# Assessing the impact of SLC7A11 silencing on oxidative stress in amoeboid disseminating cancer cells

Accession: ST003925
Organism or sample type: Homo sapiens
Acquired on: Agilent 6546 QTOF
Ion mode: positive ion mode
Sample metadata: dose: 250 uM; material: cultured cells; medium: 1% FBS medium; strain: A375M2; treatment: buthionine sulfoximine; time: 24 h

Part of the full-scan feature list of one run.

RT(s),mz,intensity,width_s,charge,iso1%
996,898.317,7.1e3,5,1,55
997,409.144,6.8e3,14,-,-
997,469.159,6.4e3,6,-,-
999,395.165,2.5e4,9,1,20
1000,340.355,3.2e4,5,1,30
1000,411.138,6.7e3,10,1,22
1001,555.379,6.4e3,29,-,-
1002,309.129,1.0e4,6,1,22
1002,649.232,9.4e3,8,-,-
1003,437.190,2.3e4,5,1,29
1003,453.165,1.5e4,5,1,29
1003,419.238,8.4e3,6,1,29
1003,435.213,7.0e3,8,-,-
1004,396.211,8.5e3,7,1,27
1005,489.300,1.5e4,12,-,-
1005,418.193,9.1e3,6,-,-
1006,342.371,4.2e4,4,1,22
1006,311.145,3.0e4,10,1,20
1006,664.197,1.6e4,7,1,41
1006,769.299,1.3e4,8,1,51
1006,626.242,8.0e3,5,1,30
1007,340.355,4.2e4,5,1,24
1008,447.123,8.6e3,5,-,-
1008,790.246,6.9e3,10,1,44
1009,287.084,2.4e4,7,1,15
1009,451.058,5.9e3,6,-,-
1010,388.092,1.6e4,5,1,29
1010,898.317,1.4e4,21,1,47
1010,268.273,6.9e3,5,-,-
1011,146.971,6.6e3,42,-,-
1011,628.196,5.9e3,5,-,-
1012,299.181,1.4e4,6,1,17
1012,348.323,1.3e4,4,1,29
1013,326.376,1.0e4,13,1,32
1013,338.261,7.6e3,6,-,-
1014,245.077,6.7e3,5,-,-
1015,340.355,4.3e4,5,1,22
1015,149.022,7.8e3,6,-,-
1016,316.319,1.1e4,5,-,-
1016,445.181,6.6e3,6,1,32
1016,256.261,6.0e3,5,-,-
1017,417.141,3.5e4,5,1,26
1017,346.308,1.7e4,5,1,30
1017,282.277,1.5e4,5,-,-
1017,349.132,7.9e3,7,-,-
1017,300.288,7.7e3,5,-,-
1017,350.985,6.3e3,8,-,-
1017,420.160,6.2e3,6,-,-
1018,355.147,3.5e4,6,1,26
1018,293.172,9.3e3,6,-,-
1018,555.387,8.0e3,18,1,33
1018,111.043,7.1e3,4,-,-
1018,471.217,6.7e3,49,1,27
1019,403.197,2.4e4,7,1,25
1019,228.267,1.1e4,7,1,25
1019,153.053,7.8e3,6,-,-
1019,349.138,7.6e3,7,-,-
1019,555.368,7.3e3,14,-,-
1020,383.181,1.4e4,9,1,21
1021,419.170,1.5e4,8,1,35
1021,338.259,1.0e4,5,-,-
1021,232.110,9.7e3,7,-,-
1022,342.371,3.8e4,5,1,29
1022,515.280,1.4e4,21,-,-
1022,290.283,8.3e3,5,-,-
1023,621.415,6.5e3,15,1,48
1024,369.186,4.2e4,6,1,25
1024,385.160,7.3e3,5,-,-
1024,587.300,5.9e3,16,-,-
1026,374.324,4.2e4,5,1,32
1026,453.186,1.8e4,6,1,27
1026,209.152,7.6e3,7,-,-
1026,255.230,7.4e3,5,-,-
1026,231.134,6.0e3,6,-,-
1027,789.244,3.6e4,6,1,37
1027,555.365,6.6e3,16,-,-
1028,451.162,4.1e4,5,1,24
1028,277.176,1.2e4,8,1,23
1028,537.206,6.5e3,6,1,32
1028,775.279,5.9e3,12,-,-
1029,393.306,2.3e4,6,1,23
1029,371.324,2.0e4,5,1,21
1029,449.146,1.7e4,5,1,26
1029,264.897,9.8e3,125,-,-
1029,456.196,7.2e3,9,1,26
1029,555.379,6.1e3,11,-,-
1030,365.311,4.3e4,5,1,22
1030,268.262,9.9e3,6,-,-
1030,409.280,6.5e3,6,-,-
1030,343.330,6.2e3,6,-,-
1030,381.285,6.1e3,4,-,-
1031,338.260,1.2e4,5,1,22
1033,304.570,7.0e3,4,-,-
1034,513.265,7.0e3,11,1,29
1036,258.277,3.6e4,5,1,17
1036,286.879,6.6e3,163,-,-
1036,514.143,6.0e3,8,1,26
1036,380.253,5.8e3,5,1,27
1037,355.243,6.2e3,8,-,-
1038,773.270,2.8e4,6,1,47
